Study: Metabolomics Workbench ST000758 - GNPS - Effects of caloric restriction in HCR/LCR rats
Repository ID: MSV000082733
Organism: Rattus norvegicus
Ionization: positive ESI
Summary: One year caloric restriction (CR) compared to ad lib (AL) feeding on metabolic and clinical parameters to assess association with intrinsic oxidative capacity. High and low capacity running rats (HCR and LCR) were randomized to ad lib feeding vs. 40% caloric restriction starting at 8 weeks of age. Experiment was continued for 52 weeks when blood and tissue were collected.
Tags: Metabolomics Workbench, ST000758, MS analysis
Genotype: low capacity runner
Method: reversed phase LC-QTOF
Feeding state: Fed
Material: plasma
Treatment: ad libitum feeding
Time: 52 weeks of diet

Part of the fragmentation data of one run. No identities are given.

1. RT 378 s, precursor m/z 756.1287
736.601 = 125 | 721.572 = 275 | 720.577 = 28 | 703.571 = 54 | 684.527 = 376 | 385.341 = 20 | 371.361 = 158 | 370.354 = 462 | 369.351 = 475 | 368.333 = 337 | 367.348 = 59 | 367.332 = 236 | 334.202 = 56 | 317.218 = 73 | 301.222 = 36 | 189.165 = 42 | 185.076 = 42 | 184.072 = 1000 | 161.130 = 39 | 124.997 = 115

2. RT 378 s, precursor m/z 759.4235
757.134 = 213 | 576.504 = 27 | 497.341 = 47 | 496.337 = 36 | 185.076 = 370 | 184.962 = 77 | 184.850 = 38 | 184.073 = 1000 | 125.000 = 93 | 86.098 = 42

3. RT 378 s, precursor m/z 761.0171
758.130 = 55 | 186.077 = 176 | 185.076 = 411 | 184.073 = 1000 | 125.000 = 50 | 86.098 = 23

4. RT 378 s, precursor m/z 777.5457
777.541 = 1000 | 775.051 = 7 | 761.560 = 9 | 760.591 = 8 | 760.560 = 23 | 759.590 = 11 | 759.565 = 23 | 758.564 = 38 | 747.997 = 6 | 742.565 = 12 | 737.451 = 15 | 724.546 = 6 | 649.933 = 7 | 649.421 = 50 | 637.426 = 5 | 579.533 = 9 | 575.499 = 46 | 521.312 = 6 | 503.334 = 7 | 502.329 = 125 | 490.291 = 8 | 478.327 = 91 | 478.265 = 10 | 443.254 = 7 | 419.263 = 6 | 370.346 = 11 | 369.350 = 9 | 184.073 = 21

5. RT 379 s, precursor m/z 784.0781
782.062 = 23 | 781.061 = 20 | 185.076 = 175 | 184.073 = 1000 | 125.000 = 48

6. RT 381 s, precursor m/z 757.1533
739.553 = 106 | 722.564 = 71 | 721.581 = 154 | 721.547 = 47 | 704.589 = 112 | 704.549 = 75 | 703.561 = 197 | 686.564 = 65 | 685.541 = 92 | 668.567 = 82 | 571.453 = 51 | 551.505 = 91 | 371.357 = 252 | 370.354 = 669 | 369.349 = 938 | 368.341 = 132 | 367.337 = 315 | 353.232 = 90 | 351.225 = 60 | 336.218 = 45 | 335.218 = 92 | 317.219 = 83 | 299.201 = 49 | 287.278 = 54 | 259.247 = 60 | 257.227 = 57 | 185.074 = 74 | 184.073 = 1000

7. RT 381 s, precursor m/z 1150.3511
785.586 = 45 | 784.578 = 432 | 783.570 = 67 | 782.570 = 84 | 760.574 = 67 | 759.573 = 256 | 758.566 = 1000 | 184.073 = 77

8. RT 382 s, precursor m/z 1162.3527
1162.341 = 129 | 809.586 = 55 | 808.582 = 365 | 786.588 = 25 | 785.584 = 88 | 784.582 = 331 | 783.569 = 61 | 782.568 = 269 | 781.554 = 39 | 780.549 = 26 | 760.570 = 28 | 759.571 = 171 | 758.567 = 1000 | 747.569 = 24 | 184.073 = 100

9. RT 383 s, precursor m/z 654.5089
654.501 = 451 | 637.474 = 86 | 637.308 = 68 | 619.528 = 110 | 601.514 = 136 | 581.237 = 28 | 371.357 = 105 | 370.356 = 96 | 369.351 = 1000 | 269.141 = 32 | 251.124 = 28 | 243.207 = 27 | 233.116 = 29 | 161.134 = 24 | 147.118 = 29 | 135.118 = 20

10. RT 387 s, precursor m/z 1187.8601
1187.854 = 1000 | 1169.774 = 68 | 1152.705 = 43 | 834.586 = 51 | 810.582 = 32 | 809.582 = 265 | 808.582 = 394 | 807.569 = 155 | 806.571 = 133 | 806.548 = 95 | 804.565 = 52 | 803.562 = 39 | 798.597 = 28 | 797.591 = 78 | 786.597 = 76 | 785.596 = 264 | 784.585 = 817 | 783.592 = 34 | 783.561 = 46 | 782.572 = 127 | 772.589 = 65 | 759.569 = 123 | 758.565 = 175 | 747.490 = 27 | 615.431 = 26 | 370.358 = 33 | 369.353 = 45 | 184.072 = 72

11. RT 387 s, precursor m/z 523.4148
505.386 = 76 | 369.349 = 1000 | 299.282 = 44 | 287.269 = 29 | 273.269 = 28 | 257.237 = 109 | 243.216 = 26 | 233.226 = 116 | 215.180 = 37 | 203.179 = 36 | 189.163 = 105 | 175.155 = 67 | 161.135 = 113 | 155.081 = 382 | 149.132 = 47 | 147.118 = 41 | 137.069 = 98 | 135.119 = 59 | 119.087 = 37 | 109.096 = 80 | 81.073 = 31

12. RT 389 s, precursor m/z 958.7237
958.726 = 1000 | 941.705 = 13 | 941.662 = 10 | 940.709 = 23 | 923.694 = 186 | 905.684 = 164 | 887.669 = 24 | 841.614 = 12 | 823.610 = 35 | 799.570 = 48 | 667.444 = 15 | 643.459 = 75 | 631.509 = 16 | 631.482 = 15 | 629.475 = 102 | 625.443 = 15 | 623.430 = 11 | 615.499 = 23 | 613.483 = 73 | 611.463 = 12 | 589.477 = 14 | 573.486 = 11 | 561.373 = 19 | 531.400 = 10 | 491.370 = 15 | 369.355 = 13 | 293.211 = 31 | 277.217 = 11

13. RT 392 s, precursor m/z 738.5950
738.586 = 1000 | 721.574 = 91 | 721.527 = 21 | 720.561 = 287 | 703.559 = 62 | 702.550 = 21 | 685.547 = 55 | 679.549 = 22 | 385.345 = 40 | 383.332 = 26 | 371.356 = 32 | 370.354 = 154 | 369.351 = 275 | 368.341 = 19 | 367.335 = 769 | 353.230 = 21 | 352.223 = 20 | 351.215 = 22 | 317.215 = 17 | 301.216 = 26 | 184.074 = 47 | 147.117 = 17

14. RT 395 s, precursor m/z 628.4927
628.491 = 368 | 611.473 = 33 | 610.491 = 36 | 593.505 = 24 | 593.452 = 125 | 371.361 = 34 | 370.354 = 22 | 369.352 = 1000 | 368.179 = 27 | 207.100 = 26 | 205.085 = 22 | 161.134 = 27 | 147.117 = 21 | 135.117 = 36

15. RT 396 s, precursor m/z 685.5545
685.547 = 1000 | 667.527 = 76 | 625.389 = 12 | 618.460 = 49 | 397.377 = 29 | 385.345 = 39 | 383.336 = 101 | 370.354 = 190 | 370.334 = 14 | 369.353 = 438 | 369.327 = 19 | 367.333 = 9 | 317.215 = 39 | 287.275 = 42 | 282.142 = 33 | 259.255 = 24 | 259.239 = 24 | 250.116 = 12 | 249.111 = 31 | 247.236 = 15 | 243.209 = 23 | 229.196 = 22 | 215.184 = 29 | 175.151 = 20 | 149.131 = 18 | 147.122 = 42 | 133.107 = 43 | 95.084 = 12

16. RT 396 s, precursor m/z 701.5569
701.551 = 1000 | 684.534 = 88 | 683.546 = 14 | 683.522 = 14 | 666.529 = 33 | 665.498 = 13 | 641.342 = 13 | 538.473 = 24 | 537.497 = 18 | 456.351 = 22 | 428.321 = 27 | 385.350 = 43 | 384.332 = 15 | 383.330 = 414 | 381.326 = 15 | 372.358 = 20 | 370.352 = 147 | 369.351 = 327 | 367.340 = 67 | 367.319 = 15 | 333.205 = 93 | 319.228 = 42 | 317.214 = 42 | 315.176 = 18 | 299.275 = 13 | 233.223 = 16 | 184.073 = 65 | 161.132 = 13

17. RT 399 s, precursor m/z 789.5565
785.575 = 65 | 784.587 = 157 | 782.553 = 144 | 772.581 = 245 | 772.547 = 246 | 771.582 = 181 | 761.620 = 77 | 761.594 = 77 | 760.586 = 305 | 754.589 = 96 | 754.565 = 214 | 736.571 = 139 | 734.577 = 114 | 731.608 = 158 | 729.565 = 88 | 590.505 = 85 | 404.238 = 103 | 403.218 = 103 | 385.217 = 119 | 371.359 = 247 | 370.355 = 1000 | 369.351 = 819 | 368.340 = 76 | 367.342 = 80 | 367.205 = 98 | 186.080 = 74 | 185.073 = 146 | 184.072 = 438

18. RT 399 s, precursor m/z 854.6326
854.633 = 1000 | 837.643 = 16 | 837.596 = 20 | 836.648 = 50 | 819.584 = 26 | 810.573 = 16 | 796.584 = 779 | 794.572 = 24 | 793.991 = 16 | 557.395 = 20 | 493.388 = 28 | 369.349 = 68 | 309.271 = 21 | 184.074 = 132

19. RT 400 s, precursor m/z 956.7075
956.705 = 1000 | 939.689 = 69 | 939.637 = 13 | 938.716 = 9 | 921.683 = 180 | 903.676 = 60 | 903.641 = 10 | 885.653 = 17 | 800.577 = 22 | 799.576 = 13 | 783.564 = 19 | 782.559 = 13 | 745.555 = 12 | 665.446 = 10 | 659.449 = 84 | 645.466 = 14 | 641.447 = 15 | 639.432 = 18 | 629.477 = 173 | 627.462 = 13 | 611.464 = 13 | 605.472 = 20 | 589.492 = 15 | 589.472 = 13 | 369.350 = 14 | 293.211 = 54 | 275.208 = 10 | 184.072 = 17

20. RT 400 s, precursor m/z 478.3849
478.381 = 383 | 443.359 = 50 | 401.226 = 32 | 223.067 = 36 | 149.020 = 39 | 88.114 = 1000

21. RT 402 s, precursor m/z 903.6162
903.626 = 922 | 886.612 = 79 | 885.635 = 88 | 868.633 = 131 | 861.601 = 113 | 861.575 = 165 | 859.581 = 236 | 843.576 = 1000 | 817.574 = 99 | 817.544 = 231 | 816.513 = 99 | 799.522 = 64 | 743.446 = 105 | 687.363 = 59 | 686.373 = 129 | 648.322 = 98 | 631.331 = 235 | 592.273 = 77 | 579.538 = 62 | 575.265 = 59 | 560.303 = 125 | 552.342 = 70 | 535.283 = 110 | 524.278 = 308 | 468.212 = 105 | 370.352 = 68 | 219.175 = 286 | 184.070 = 59

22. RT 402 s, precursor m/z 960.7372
960.742 = 1000 | 943.709 = 19 | 942.722 = 12 | 925.706 = 216 | 907.701 = 211 | 889.690 = 33 | 825.625 = 36 | 809.621 = 36 | 807.622 = 14 | 801.586 = 104 | 789.583 = 10 | 783.582 = 14 | 761.569 = 12 | 760.581 = 25 | 643.452 = 131 | 631.488 = 152 | 625.452 = 12 | 615.495 = 99 | 613.474 = 18 | 589.476 = 17 | 575.505 = 10 | 573.491 = 10 | 545.381 = 23 | 491.376 = 18 | 391.283 = 24 | 369.352 = 11 | 293.213 = 32 | 277.216 = 22

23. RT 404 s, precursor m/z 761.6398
759.141 = 207 | 578.520 = 22 | 497.340 = 39 | 496.336 = 30 | 185.076 = 449 | 184.962 = 50 | 184.850 = 22 | 184.073 = 1000 | 125.000 = 77 | 86.098 = 36

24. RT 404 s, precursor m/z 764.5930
764.594 = 1000 | 761.586 = 14 | 760.588 = 7 | 579.532 = 118 | 369.352 = 27 | 187.082 = 10 | 186.078 = 47 | 185.076 = 48 | 184.073 = 106

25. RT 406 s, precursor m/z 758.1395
705.571 = 46 | 704.566 = 83 | 687.569 = 27 | 686.543 = 30 | 371.357 = 77 | 370.354 = 475 | 369.351 = 381 | 336.225 = 41 | 335.222 = 33 | 317.213 = 32 | 184.073 = 1000

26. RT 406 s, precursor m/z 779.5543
779.555 = 1000 | 777.074 = 10 | 762.590 = 56 | 762.519 = 9 | 761.594 = 16 | 760.591 = 19 | 760.565 = 8 | 744.635 = 12 | 744.573 = 70 | 726.553 = 35 | 720.548 = 8 | 666.283 = 10 | 651.430 = 20 | 638.430 = 14 | 596.558 = 10 | 577.523 = 30 | 506.356 = 8 | 505.349 = 19 | 504.346 = 61 | 482.353 = 9 | 478.325 = 54 | 376.222 = 11 | 370.354 = 152 | 369.351 = 131 | 358.207 = 11 | 357.211 = 12 | 277.221 = 7 | 184.072 = 19

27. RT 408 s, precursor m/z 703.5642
703.565 = 1000 | 685.556 = 52 | 685.524 = 5 | 562.510 = 9 | 385.347 = 22 | 384.334 = 31 | 383.329 = 10 | 372.096 = 11 | 371.357 = 11 | 370.356 = 31 | 369.350 = 244 | 368.832 = 7 | 367.321 = 13 | 335.251 = 7 | 335.223 = 37 | 335.187 = 5 | 317.233 = 5 | 317.213 = 8 | 273.262 = 6 | 259.245 = 8 | 219.208 = 6 | 187.150 = 5 | 184.074 = 207 | 161.135 = 9 | 147.123 = 14 | 135.118 = 5 | 125.003 = 6 | 119.084 = 11

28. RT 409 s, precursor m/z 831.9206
812.605 = 226 | 811.602 = 1000 | 810.598 = 911 | 773.509 = 26 | 649.515 = 30 | 185.077 = 34 | 184.074 = 420

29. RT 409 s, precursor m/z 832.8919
813.606 = 118 | 812.604 = 328 | 811.601 = 371 | 810.600 = 166 | 774.510 = 33 | 773.506 = 1000 | 650.519 = 38 | 649.515 = 993 | 627.532 = 89 | 185.077 = 34 | 184.073 = 231 | 146.981 = 47

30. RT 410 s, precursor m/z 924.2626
924.266 = 1000 | 907.682 = 11 | 906.639 = 16 | 889.234 = 254 | 873.223 = 16 | 864.522 = 11 | 834.627 = 26 | 834.601 = 271 | 811.602 = 44 | 810.600 = 36 | 526.328 = 22 | 524.380 = 16 | 519.133 = 29 | 503.106 = 68 | 445.119 = 177 | 429.082 = 185 | 415.034 = 15 | 371.100 = 234 | 370.365 = 14 | 369.351 = 22 | 367.329 = 14 | 355.069 = 241 | 341.020 = 65 | 297.083 = 17 | 281.051 = 64 | 267.001 = 19 | 223.060 = 16 | 184.074 = 99

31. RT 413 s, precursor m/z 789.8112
787.071 = 79 | 786.598 = 49 | 187.081 = 47 | 186.079 = 319 | 185.077 = 458 | 184.074 = 1000 | 125.001 = 27

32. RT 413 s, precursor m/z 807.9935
788.606 = 284 | 787.603 = 1000 | 786.599 = 881 | 185.077 = 45 | 184.074 = 400

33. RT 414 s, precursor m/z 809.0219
806.025 = 21 | 790.607 = 97 | 789.608 = 604 | 788.606 = 963 | 787.600 = 1000 | 786.598 = 456 | 750.506 = 30 | 749.510 = 199 | 626.519 = 26 | 625.514 = 154 | 603.535 = 44 | 186.078 = 52 | 185.077 = 172 | 184.074 = 990

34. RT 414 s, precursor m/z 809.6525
809.647 = 1000 | 791.638 = 15 | 789.609 = 14 | 788.601 = 15 | 787.602 = 13 | 786.598 = 45 | 750.515 = 41 | 749.514 = 10 | 626.520 = 29 | 625.518 = 9 | 184.074 = 421 | 125.002 = 9

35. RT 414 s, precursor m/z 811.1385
808.990 = 49 | 807.995 = 53 | 524.370 = 28 | 185.076 = 127 | 184.074 = 1000 | 125.001 = 91 | 86.099 = 38

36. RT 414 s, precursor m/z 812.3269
809.999 = 68 | 186.078 = 136 | 185.077 = 381 | 184.074 = 1000 | 125.001 = 46 | 86.098 = 24

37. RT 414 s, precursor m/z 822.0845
822.088 = 376 | 816.596 = 25 | 814.600 = 84 | 813.607 = 233 | 812.601 = 276 | 811.600 = 793 | 810.597 = 1000 | 808.580 = 38 | 789.603 = 95 | 788.615 = 163 | 788.569 = 26 | 787.623 = 52 | 787.588 = 51 | 786.608 = 58 | 786.584 = 30 | 774.561 = 30 | 774.511 = 125 | 773.505 = 186 | 650.513 = 107 | 649.517 = 99 | 649.495 = 43 | 627.527 = 23 | 526.328 = 114 | 506.358 = 45 | 369.351 = 32 | 186.077 = 29 | 185.077 = 101 | 184.074 = 609

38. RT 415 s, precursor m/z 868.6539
868.651 = 231 | 810.599 = 1000 | 184.074 = 103

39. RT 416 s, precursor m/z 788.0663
785.073 = 83 | 525.373 = 22 | 186.078 = 31 | 185.076 = 350 | 184.073 = 1000 | 125.000 = 79 | 86.098 = 35

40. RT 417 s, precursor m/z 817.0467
813.610 = 241 | 812.607 = 707 | 811.599 = 902 | 810.595 = 480 | 806.562 = 187 | 799.611 = 83 | 789.614 = 135 | 788.596 = 535 | 787.598 = 838 | 786.622 = 244 | 786.598 = 581 | 781.599 = 61 | 758.573 = 72 | 757.513 = 141 | 675.435 = 83 | 634.539 = 99 | 633.535 = 182 | 627.510 = 88 | 603.531 = 86 | 526.311 = 70 | 506.363 = 171 | 502.327 = 80 | 370.353 = 146 | 369.353 = 111 | 369.343 = 84 | 186.079 = 173 | 185.076 = 130 | 184.074 = 1000

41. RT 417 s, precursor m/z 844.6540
844.648 = 217 | 786.597 = 1000 | 184.073 = 111

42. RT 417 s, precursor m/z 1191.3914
1191.383 = 86 | 811.601 = 74 | 810.597 = 532 | 809.580 = 35 | 808.579 = 42 | 787.604 = 189 | 786.599 = 1000 | 184.073 = 58

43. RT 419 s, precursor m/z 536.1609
536.164 = 1000 | 534.442 = 23 | 519.139 = 233 | 503.105 = 325 | 415.040 = 251 | 341.017 = 102 | 326.968 = 125 | 299.058 = 87 | 281.051 = 750 | 280.264 = 23 | 265.019 = 31 | 225.041 = 17 | 223.062 = 26 | 221.084 = 82 | 207.031 = 16 | 149.046 = 37 | 147.065 = 79 | 73.050 = 23

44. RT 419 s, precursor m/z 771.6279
769.123 = 20 | 754.565 = 60 | 753.621 = 22 | 736.552 = 157 | 718.547 = 76 | 700.526 = 37 | 403.212 = 76 | 385.212 = 30 | 384.369 = 54 | 383.367 = 42 | 371.358 = 26 | 370.355 = 1000 | 369.350 = 782 | 368.337 = 39 | 368.215 = 27 | 367.333 = 30 | 367.211 = 37 | 350.202 = 22 | 349.200 = 39 | 331.186 = 25 | 243.210 = 22 | 184.074 = 424 | 161.132 = 36 | 147.117 = 30 | 135.117 = 24

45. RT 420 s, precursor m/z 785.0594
785.063 = 46 | 782.557 = 60 | 782.071 = 22 | 766.552 = 37 | 750.561 = 36 | 749.567 = 30 | 749.523 = 46 | 731.538 = 27 | 724.563 = 23 | 549.490 = 36 | 399.197 = 30 | 397.379 = 100 | 383.366 = 103 | 381.191 = 120 | 370.355 = 229 | 369.351 = 1000 | 367.335 = 23 | 363.184 = 39 | 287.275 = 22 | 243.208 = 25 | 203.178 = 24 | 189.160 = 24 | 185.076 = 61 | 184.073 = 865 | 175.148 = 26 | 161.131 = 38 | 147.117 = 46 | 135.116 = 28

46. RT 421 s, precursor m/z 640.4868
640.494 = 462 | 623.466 = 33 | 623.304 = 36 | 622.485 = 54 | 605.453 = 58 | 511.209 = 27 | 383.386 = 22 | 383.364 = 59 | 370.354 = 34 | 369.351 = 1000 | 367.334 = 20 | 257.226 = 24 | 247.246 = 22 | 243.210 = 30 | 161.130 = 23 | 147.118 = 30 | 135.116 = 21

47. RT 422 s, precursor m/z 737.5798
737.579 = 998 | 720.562 = 210 | 719.559 = 287 | 702.551 = 179 | 701.547 = 50 | 684.540 = 130 | 683.532 = 20 | 384.333 = 286 | 383.331 = 224 | 371.357 = 44 | 370.355 = 395 | 369.351 = 1000 | 369.229 = 51 | 368.341 = 54 | 367.335 = 47 | 351.216 = 111 | 334.208 = 36 | 333.206 = 92 | 316.198 = 23 | 315.196 = 59 | 243.210 = 27 | 161.133 = 35 | 151.112 = 21 | 147.117 = 38 | 135.117 = 25

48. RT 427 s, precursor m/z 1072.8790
814.630 = 22 | 812.624 = 35 | 574.515 = 536 | 546.440 = 34 | 545.456 = 29 | 545.432 = 43 | 544.440 = 47 | 528.439 = 134 | 527.445 = 206 | 521.404 = 53 | 520.412 = 49 | 511.416 = 66 | 502.426 = 194 | 485.402 = 47 | 371.356 = 37 | 370.354 = 138 | 369.351 = 1000 | 159.102 = 21

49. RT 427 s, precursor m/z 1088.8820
1088.880 = 290 | 576.526 = 22 | 575.518 = 32 | 574.517 = 30 | 552.533 = 27 | 544.439 = 38 | 537.530 = 31 | 534.524 = 67 | 527.446 = 294 | 502.424 = 261 | 485.395 = 65 | 369.352 = 1000 | 159.102 = 40

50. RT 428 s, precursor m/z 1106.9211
1106.926 = 219 | 1011.844 = 71 | 812.607 = 23 | 562.487 = 20 | 555.541 = 133 | 554.539 = 375 | 553.536 = 364 | 552.532 = 263 | 537.531 = 249 | 536.530 = 819 | 535.526 = 861 | 534.523 = 461 | 527.444 = 413 | 518.523 = 55 | 517.518 = 50 | 516.510 = 27 | 502.424 = 293 | 485.400 = 60 | 369.350 = 1000 | 265.273 = 71 | 264.267 = 70 | 159.101 = 42

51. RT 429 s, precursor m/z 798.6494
784.583 = 107 | 780.597 = 36 | 780.536 = 36 | 763.594 = 56 | 762.593 = 81 | 745.602 = 35 | 745.573 = 78 | 727.565 = 37 | 703.561 = 137 | 685.548 = 56 | 629.552 = 52 | 579.536 = 43 | 575.507 = 37 | 397.384 = 271 | 391.286 = 365 | 383.365 = 55 | 371.361 = 43 | 370.355 = 85 | 369.350 = 931 | 335.222 = 66 | 317.208 = 78 | 243.210 = 36 | 219.175 = 51 | 186.079 = 45 | 185.077 = 151 | 184.073 = 1000 | 149.023 = 76 | 147.116 = 36
